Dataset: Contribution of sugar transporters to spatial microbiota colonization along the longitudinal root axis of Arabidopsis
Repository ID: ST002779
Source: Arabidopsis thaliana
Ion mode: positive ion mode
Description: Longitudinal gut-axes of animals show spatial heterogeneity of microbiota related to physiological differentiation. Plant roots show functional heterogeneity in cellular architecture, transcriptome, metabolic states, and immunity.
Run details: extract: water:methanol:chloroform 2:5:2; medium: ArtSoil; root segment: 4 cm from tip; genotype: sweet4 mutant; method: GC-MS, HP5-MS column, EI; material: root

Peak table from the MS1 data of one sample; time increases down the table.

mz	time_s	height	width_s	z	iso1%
205.0	412	3.3e3	1	-	-
221.0	412	3.3e3	1	-	-
103.1	412	9.7e3	2	-	-
204.1	412	7.5e3	1	-	-
155.0	412	5.5e3	2	-	-
104.0	412	3.5e3	2	-	-
278.0	412	2.9e3	2	1	31
176.1	412	5.0e3	1	1	23
70.0	412	4.7e3	2	-	-
101.0	412	3.9e3	2	-	-
121.0	412	3.0e3	2	-	-
113.0	412	2.5e3	2	-	-
65.0	412	2.3e3	2	-	-
126.0	413	1.6e4	2	-	-
82.1	413	1.5e4	2	-	-
96.1	413	1.3e4	2	-	-
122.1	413	1.2e4	1	-	-
124.1	413	1.2e4	1	1	13
81.1	413	9.8e3	2	-	-
95.1	413	9.8e3	2	-	-
138.1	413	9.5e3	1	-	-
67.0	413	9.0e3	2	-	-
123.1	413	8.9e3	1	-	-
80.1	413	7.4e3	2	-	-
94.1	413	6.6e3	2	-	-
112.1	413	5.1e3	2	-	-
68.0	413	5.0e3	2	-	-
105.0	413	5.0e3	2	-	-
111.1	413	4.9e3	2	-	-
108.0	413	4.4e3	2	-	-
93.0	413	4.2e3	2	-	-
109.1	413	3.1e3	2	-	-
100.0	413	2.9e3	2	-	-
141.1	413	8.6e3	1	-	-
114.1	413	2.6e3	2	-	-
168.1	413	1.7e3	1	-	-
325.1	415	9.2e3	1	1	33
207.0	415	5.3e3	2	-	-
265.0	415	3.6e3	1	-	-
248.9	415	2.4e3	1	-	-
